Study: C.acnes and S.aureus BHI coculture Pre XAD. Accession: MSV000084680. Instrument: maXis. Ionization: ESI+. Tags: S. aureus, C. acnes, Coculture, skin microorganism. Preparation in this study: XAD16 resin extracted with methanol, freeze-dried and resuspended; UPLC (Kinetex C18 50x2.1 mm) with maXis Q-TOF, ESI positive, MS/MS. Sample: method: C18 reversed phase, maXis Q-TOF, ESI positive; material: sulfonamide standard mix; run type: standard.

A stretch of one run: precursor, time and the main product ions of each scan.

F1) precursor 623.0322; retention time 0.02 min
strong (>30%): 477.989 540.007 623.032
medium (5-30%): 289.944 331.954 351.960 393.970 413.977 415.974 455.987 457.983 475.994 541.009 558.016
weak (<5%): 290.928 353.956 478.987

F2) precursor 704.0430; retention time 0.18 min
strong (>30%): 644.010
medium (5-30%): 132.983 602.017 645.017 685.980
weak (<5%): 357.132 456.010

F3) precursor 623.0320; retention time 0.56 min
strong (>30%): 477.990 540.006 558.017 623.033
medium (5-30%): 289.943 331.955 351.961 393.972 413.977 415.974 455.988 457.983 475.994 541.010
weak (<5%): 290.928 291.939 353.956 373.966 395.967 478.992 559.020

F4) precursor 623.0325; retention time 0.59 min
strong (>30%): 477.988 540.006 558.016 623.031
medium (5-30%): 289.942 331.954 351.958 353.957 393.971 413.976 415.971 455.986 457.979 475.993 541.008
weak (<5%): 478.986 559.016

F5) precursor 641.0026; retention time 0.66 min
strong (>30%): 602.021 603.030
medium (5-30%): 113.043 252.847 455.124 598.287

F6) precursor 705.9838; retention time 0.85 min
strong (>30%): 644.010
medium (5-30%): 518.017 582.014 602.022 622.029 645.026 705.988
weak (<5%): 561.997 688.008

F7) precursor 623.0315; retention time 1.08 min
strong (>30%): 477.989 540.006 558.017 623.032
medium (5-30%): 289.943 331.954 351.960 393.971 413.978 415.972 455.986 457.984 475.993 541.010
weak (<5%): 269.937 287.949 353.954 478.985

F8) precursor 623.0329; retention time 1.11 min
strong (>30%): 477.989 540.006 558.017 623.032
medium (5-30%): 331.954 351.959 393.970 413.978 415.973 455.988 457.984 475.995 541.009
weak (<5%): 287.948 289.944 329.958 373.964 395.967 559.019

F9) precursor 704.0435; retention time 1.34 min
strong (>30%): 644.010
medium (5-30%): 276.890 287.928 433.173 530.687 582.013 602.029 611.976 622.013 645.016

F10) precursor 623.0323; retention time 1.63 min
strong (>30%): 477.990 540.006 558.018 623.032
medium (5-30%): 289.944 331.953 351.958 393.971 413.976 415.973 455.987 457.982 475.993 541.008
weak (<5%): 329.960 478.989 559.021

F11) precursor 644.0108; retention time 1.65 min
strong (>30%): 644.011
medium (5-30%): 113.003 134.998 294.064 485.922 494.043 538.014 562.002 602.021

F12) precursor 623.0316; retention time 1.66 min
strong (>30%): 477.988 540.006 623.032
medium (5-30%): 289.941 331.954 351.957 393.970 413.977 415.972 455.987 475.993 541.009 558.016
weak (<5%): 353.954 457.984 478.986

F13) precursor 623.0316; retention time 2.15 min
strong (>30%): 477.989 540.005 558.015 623.031
medium (5-30%): 289.944 331.953 351.959 353.956 393.971 413.977 415.972 455.987 457.984 475.994 541.008
weak (<5%): 395.968 478.987 559.020

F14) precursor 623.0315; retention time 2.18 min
strong (>30%): 477.989 540.005 623.031
medium (5-30%): 289.943 331.953 351.959 393.970 413.976 415.972 455.987 457.983 475.994 541.010 558.017
weak (<5%): 287.948 478.987

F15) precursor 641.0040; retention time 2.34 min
strong (>30%): 152.063 602.024 603.042
medium (5-30%): 433.959 482.901

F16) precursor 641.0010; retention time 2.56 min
strong (>30%): 602.027
medium (5-30%): 405.016 472.015

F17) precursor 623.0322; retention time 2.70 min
strong (>30%): 477.990 540.007 558.016 623.031
medium (5-30%): 331.953 351.961 393.971 413.976 415.973 455.987 457.983 475.994 541.009
weak (<5%): 289.941 353.956 395.967

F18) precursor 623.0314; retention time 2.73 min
strong (>30%): 477.989 540.006 558.018 623.032
medium (5-30%): 289.943 331.954 351.959 393.970 413.977 415.972 455.987 457.984 475.992 541.009
weak (<5%): 287.949 291.938 353.955 373.965 395.968 478.988

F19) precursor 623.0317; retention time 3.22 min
strong (>30%): 477.989 540.007 558.017 623.033
medium (5-30%): 289.944 331.955 351.960 393.971 413.977 415.973 455.988 457.984 475.994 541.009
weak (<5%): 329.957 333.950 353.955 395.967 478.988

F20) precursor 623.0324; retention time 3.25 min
strong (>30%): 477.990 540.007 558.017 623.033
medium (5-30%): 289.944 331.954 351.960 393.971 413.977 415.974 455.988 457.984 475.994 541.011
weak (<5%): 269.939 333.949 353.956 478.990

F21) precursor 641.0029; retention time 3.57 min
strong (>30%): 455.804 498.450 602.019
medium (5-30%): 421.082 526.891 631.487

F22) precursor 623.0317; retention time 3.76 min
strong (>30%): 477.988 540.006 558.015 623.032
medium (5-30%): 289.943 331.954 351.960 393.970 413.976 415.972 455.987 457.983 475.994 541.011
weak (<5%): 291.939 353.956 411.981 478.989 559.018

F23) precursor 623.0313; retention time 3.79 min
strong (>30%): 477.989 540.006 558.016 623.031
medium (5-30%): 289.943 290.928 331.955 351.961 373.965 393.971 413.978 415.974 455.988 457.984 475.993 541.009
weak (<5%): 291.940 333.950 353.956 395.966

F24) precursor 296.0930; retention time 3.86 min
strong (>30%): 236.069 296.091
medium (5-30%): 228.097 237.079 268.059 269.064
weak (<5%): 186.953 200.065 216.047 231.118 234.076

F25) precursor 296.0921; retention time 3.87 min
strong (>30%): 236.071 296.091
medium (5-30%): 176.068 228.097 238.078 268.057 288.903 288.959

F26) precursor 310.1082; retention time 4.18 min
strong (>30%): 238.086 310.106
medium (5-30%): 210.058 210.091 239.090 282.079

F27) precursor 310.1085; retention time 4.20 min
strong (>30%): 238.086 310.108
medium (5-30%): 182.061 210.055 210.090 239.090 282.075

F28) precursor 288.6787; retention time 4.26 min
strong (>30%): 110.070 116.071 223.155 251.148
medium (5-30%): 111.073 117.074 138.072 178.135 181.108 206.132 216.102 218.881 224.156 237.044 238.988 246.902 257.002 265.018 273.157

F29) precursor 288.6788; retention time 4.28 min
strong (>30%): 110.072 178.134 223.157 251.150
medium (5-30%): 116.071 117.074 176.120 179.135 183.149 206.129 224.155 234.123 252.152 257.004
weak (<5%): 138.065 166.099

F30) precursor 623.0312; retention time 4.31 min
strong (>30%): 477.988 540.005 558.015 623.030
medium (5-30%): 289.942 290.927 331.956 351.961 353.956 393.970 413.977 415.972 455.987 457.980 475.993 541.008
weak (<5%): 287.949 391.975 478.988 559.017

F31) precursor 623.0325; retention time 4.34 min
strong (>30%): 477.987 540.003 558.015 623.030
medium (5-30%): 289.943 331.953 351.960 393.970 413.975 415.972 455.986 457.982 475.991 541.006
weak (<5%): 287.947 290.926 353.954 373.964 395.966 478.987

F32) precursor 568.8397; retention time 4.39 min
strong (>30%): 230.114
medium (5-30%): 115.087 129.105 133.060 141.110 197.137 198.124 213.087 226.118 231.117 243.138 356.220 468.246 567.313
weak (<5%): 116.071 169.124 175.072 183.148 232.119 242.896 293.098 415.106 416.979 423.244

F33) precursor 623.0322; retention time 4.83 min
strong (>30%): 477.991 540.007 558.018 623.033
medium (5-30%): 289.943 331.953 351.961 393.971 413.978 415.973 455.989 457.985 475.995 478.989 541.011
weak (<5%): 269.938 329.959 353.957 559.023

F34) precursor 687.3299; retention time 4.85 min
strong (>30%): 229.155 440.247
medium (5-30%): 104.058 167.081 183.147 184.108 186.120 211.144 212.103 217.080 230.160 288.118 309.140 343.199 385.177 386.175 414.148 441.251 534.220 540.006 584.247 619.289 623.037
weak (<5%): 96.083 130.073 163.093 231.177 270.109 341.143 417.224 420.134 422.234 453.238 488.209 495.962 573.181

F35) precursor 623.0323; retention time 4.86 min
strong (>30%): 477.991 540.006 558.017 623.032
medium (5-30%): 287.949 289.943 331.953 351.961 393.971 413.977 415.973 455.988 457.984 475.994 541.010
weak (<5%): 291.938 353.957 373.964

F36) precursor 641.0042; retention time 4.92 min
strong (>30%): 104.053 193.110 602.035
medium (5-30%): 288.126 315.086 457.282 622.040

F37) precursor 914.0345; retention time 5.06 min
strong (>30%): 293.014
medium (5-30%): 271.028 294.016 295.011
weak (<5%): 311.026 314.995 644.012

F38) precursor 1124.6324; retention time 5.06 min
strong (>30%): 293.014 314.996
medium (5-30%): 271.032 315.997 316.994 344.181 472.239 597.018 926.496
weak (<5%): 583.331 927.513

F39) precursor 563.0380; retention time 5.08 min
strong (>30%): 293.013
medium (5-30%): 156.011 279.088 294.017 295.010 363.014

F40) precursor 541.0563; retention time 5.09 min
strong (>30%): 156.011 271.031
medium (5-30%): 108.045 157.015
weak (<5%): 272.036 273.028
